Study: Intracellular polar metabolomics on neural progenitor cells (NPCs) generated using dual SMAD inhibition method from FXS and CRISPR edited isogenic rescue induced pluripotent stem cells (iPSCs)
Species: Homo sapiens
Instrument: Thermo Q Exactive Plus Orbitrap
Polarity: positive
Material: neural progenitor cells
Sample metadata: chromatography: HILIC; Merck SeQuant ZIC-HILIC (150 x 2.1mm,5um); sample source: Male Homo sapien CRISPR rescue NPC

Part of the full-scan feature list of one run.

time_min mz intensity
7.93 73.085 1.1e5
7.93 239.160 1.1e5
7.95 97.992 4.5e5
7.95 72.056 3.4e5
7.95 249.155 2.8e5
7.95 115.063 2.2e5
7.95 184.181 1.8e5
7.95 372.318 1.7e5
7.95 140.070 1.6e5
7.95 297.069 1.4e5
7.98 227.125 8.0e5
7.98 263.146 7.9e5
7.98 170.032 7.0e5
7.98 154.058 4.9e5
7.98 87.056 3.9e5
7.98 115.050 3.8e5
7.98 220.108 3.2e5
7.98 166.134 1.7e5
7.98 162.103 1.6e5
7.98 167.118 1.6e5
7.98 247.106 1.5e5
7.98 209.092 1.1e5
8.00 87.079 3.8e5
8.00 124.041 3.1e5
8.00 317.193 2.2e5
8.00 185.092 2.1e5
8.00 174.127 1.6e5
8.00 172.097 1.6e5
8.00 222.181 1.4e5
8.00 183.079 1.3e5
8.00 768.121 1.3e5
8.00 362.083 1.3e5
8.00 203.052 1.2e5
8.02 128.118 4.9e5
8.02 170.129 3.4e5
8.02 284.079 3.0e5
8.02 264.191 2.9e5
8.02 153.102 2.8e5
8.02 139.106 2.4e5
8.02 165.051 2.2e5
8.02 218.128 2.1e5
8.02 112.112 1.5e5
8.02 119.060 1.3e5
8.05 177.102 7.4e5
8.05 132.062 7.3e5
8.05 136.048 5.4e5
8.05 194.077 3.3e5
8.05 152.022 3.2e5
8.05 294.202 2.9e5
8.05 168.065 1.7e5
8.05 118.134 1.3e5
8.07 151.086 3.2e5
8.07 143.081 2.8e5
8.07 179.118 2.4e5
8.07 225.144 1.7e5
8.07 152.057 1.6e5
8.07 91.054 1.4e5
8.07 99.056 1.3e5
8.09 405.208 5.1e5
8.09 144.113 4.0e5
8.09 193.097 2.9e5
8.09 426.047 2.7e5
8.09 370.051 2.6e5
8.09 89.108 2.4e5
8.09 191.040 2.3e5
8.09 255.155 2.1e5
8.09 142.050 1.7e5
8.09 358.218 1.6e5
8.09 193.154 1.6e5
8.09 191.081 1.3e5
8.12 217.129 7.3e5
8.12 151.048 6.5e5
8.12 152.032 4.3e5
8.12 146.980 3.0e5
8.12 340.153 2.7e5
8.14 170.058 2.2e5
8.14 140.070 1.7e5
8.16 210.072 4.7e5
8.16 333.063 4.2e5
8.16 112.023 3.1e5
8.16 206.025 2.6e5
8.16 142.134 2.5e5
8.16 257.113 1.6e5
8.16 182.081 1.4e5
8.19 153.066 4.1e5
8.19 112.039 3.5e5
8.19 107.061 3.1e5
8.19 345.213 3.0e5
8.19 229.118 2.9e5
8.19 191.186 2.7e5
8.19 154.086 2.0e5
8.19 270.109 1.6e5
8.21 80.050 7.5e5
8.21 73.790 4.5e5
8.21 225.053 2.9e5
8.21 278.065 2.7e5
8.21 156.065 2.3e5
8.21 199.108 2.1e5
8.21 145.097 2.1e5
8.21 210.123 1.9e5
